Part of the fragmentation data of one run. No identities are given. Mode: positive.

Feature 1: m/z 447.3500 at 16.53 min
289.064 (100) 141.109 (69) 431.084 (63) 391.169 (41) 307.148 (29) 429.252 (24) 353.215 (16) 430.300 (14) 402.325 (10) 148.969 (9) 384.360 (7) 335.199 (7) 389.182 (6) 412.183 (6) 392.159 (5) 305.230 (4) 386.900 (4) 243.115 (3) 403.169 (3) 287.862 (3) 390.282 (3) 341.930 (3) 185.032 (3) 401.237 (3) 271.251 (3) 269.301 (3) 300.738 (3) 354.229 (3) 290.000 (3) 134.997 (2) 325.967 (2) 223.083 (2) 319.236 (2) 343.054 (2) 317.352 (2) 366.071 (2)

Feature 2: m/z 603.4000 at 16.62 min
545.366 (100) 518.326 (37) 586.443 (4) 319.326 (4) 594.537 (4) 585.360 (3) 529.491 (3) 263.265 (3) 478.544 (2) 540.465 (2) 522.705 (2) 519.136 (2) 175.224 (2) 265.191 (2) 543.596 (2) 316.213 (1) 163.123 (1) 547.587 (1) 473.568 (1) 558.852 (1)

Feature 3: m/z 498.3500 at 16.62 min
184.073 (100) 185.077 (40) 186.078 (33) 104.107 (4) 480.334 (3) 125.000 (2) 498.348 (1) 315.281 (1) 105.111 (1)

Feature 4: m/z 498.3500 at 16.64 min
480.364 (100) 184.016 (72) 185.031 (34) 186.028 (26) 453.355 (9) 435.383 (7) 443.069 (6) 478.407 (5) 481.410 (5) 417.246 (2) 452.680 (2) 463.035 (1) 124.980 (1) 399.314 (1)

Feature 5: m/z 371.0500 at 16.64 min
195.036 (100) 116.968 (14) 329.007 (11) 310.997 (11) 268.950 (8) 371.054 (6) 353.044 (5) 192.897 (3) 159.015 (3) 118.984 (2) 161.030 (2) 252.955 (2) 295.001 (1) 184.855 (1) 237.083 (1)

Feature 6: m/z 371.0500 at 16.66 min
328.980 (100) 259.111 (46) 353.150 (33) 194.981 (26) 355.075 (21) 241.096 (19) 354.198 (16) 147.053 (16) 128.996 (14) 295.029 (13) 311.088 (12) 326.227 (6) 227.035 (5) 329.911 (5) 268.964 (5) 228.111 (4) 325.282 (3) 313.168 (3) 253.132 (3) 161.024 (3) 328.333 (2) 315.295 (2) 299.211 (2) 203.081 (2) 281.291 (1) 297.196 (1) 255.148 (1) 286.906 (1) 111.126 (1) 362.329 (1) 271.038 (1) 282.192 (1) 283.181 (1) 300.112 (1)

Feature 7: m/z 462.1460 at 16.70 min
445.152 (100) 444.502 (17) 434.184 (12) 417.176 (7) 399.298 (6) 406.178 (6) 443.531 (5) 402.247 (3) 381.162 (2) 272.271 (2) 341.235 (2) 332.323 (2) 433.298 (2) 157.036 (2) 183.102 (1) 405.324 (1) 453.958 (1) 404.162 (1) 446.333 (1) 357.328 (1) 407.269 (1) 137.066 (1) 273.302 (1) 388.327 (1) 123.075 (1) 155.157 (1) 336.110 (1) 167.135 (1)

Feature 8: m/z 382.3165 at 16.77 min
103.096 (100) 175.127 (49) 364.340 (26) 337.296 (23) 322.223 (8) 365.299 (6) 346.702 (4) 319.324 (4) 155.176 (3) 335.771 (3) 340.298 (3) 334.218 (2) 347.387 (2) 310.274 (2) 338.154 (2) 209.194 (2) 325.169 (2) 254.147 (2) 151.189 (2) 249.238 (2) 341.289 (2) 198.252 (1) 191.034 (1) 283.125 (1) 136.164 (1) 109.081 (1) 147.126 (1) 348.354 (1) 291.362 (1) 187.183 (1) 354.356 (1) 321.360 (1) 99.097 (1) 217.188 (1) 263.288 (1) 275.046 (1)

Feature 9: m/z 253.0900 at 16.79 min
235.184 (100) 210.966 (55) 195.020 (45) 217.174 (32) 197.101 (11) 169.113 (10) 207.187 (8) 193.059 (8) 236.276 (7) 175.060 (6) 177.099 (5) 212.074 (5) 234.185 (5) 225.168 (5) 165.103 (4) 109.120 (4) 127.122 (4) 151.080 (4) 179.120 (4) 133.169 (4) 139.154 (3) 95.123 (3) 125.097 (3) 209.058 (3) 183.158 (2) 191.240 (2) 189.176 (2) 221.192 (2) 157.200 (2) 203.246 (2) 199.124 (2) 113.101 (2) 187.178 (1) 224.156 (1) 181.981 (1) 167.160 (1)

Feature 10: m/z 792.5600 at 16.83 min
607.610 (100) 606.612 (18) 605.681 (16) 651.582 (13) 774.631 (4) 775.719 (2) 608.614 (1) 690.357 (1) 649.560 (1)

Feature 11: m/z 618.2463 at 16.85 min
305.977 (100) 600.375 (24) 573.456 (11) 601.433 (6) 306.970 (5) 574.611 (4) 346.176 (4) 558.324 (3) 559.363 (2) 599.730 (2) 560.440 (2) 513.334 (2) 555.531 (2) 549.218 (2) 537.389 (2) 541.269 (2) 441.312 (1) 291.289 (1) 501.320 (1) 447.485 (1)

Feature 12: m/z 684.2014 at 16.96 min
359.028 (100) 341.018 (69) 149.045 (49) 225.043 (41) 355.070 (38) 285.010 (37) 221.084 (36) 299.062 (20) 281.051 (18) 239.095 (16) 184.072 (11) 324.988 (11) 400.984 (10) 418.996 (9) 267.000 (8) 167.055 (6) 223.064 (6) 209.011 (4) 344.970 (3) 369.179 (3) 639.288 (3) 96.988 (3) 107.029 (3) 505.957 (2) 420.184 (2) 113.921 (2) 99.907 (2)

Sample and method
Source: Mus musculus
Mass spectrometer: LTQ Orbitrap Velos
Study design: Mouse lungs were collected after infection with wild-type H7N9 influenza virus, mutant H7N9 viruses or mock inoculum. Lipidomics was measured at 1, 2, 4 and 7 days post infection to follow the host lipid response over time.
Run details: material: lung; time: 2 days; method: lipidomics LC-MS/MS positive mode, LTQ Orbitrap Velos
Title: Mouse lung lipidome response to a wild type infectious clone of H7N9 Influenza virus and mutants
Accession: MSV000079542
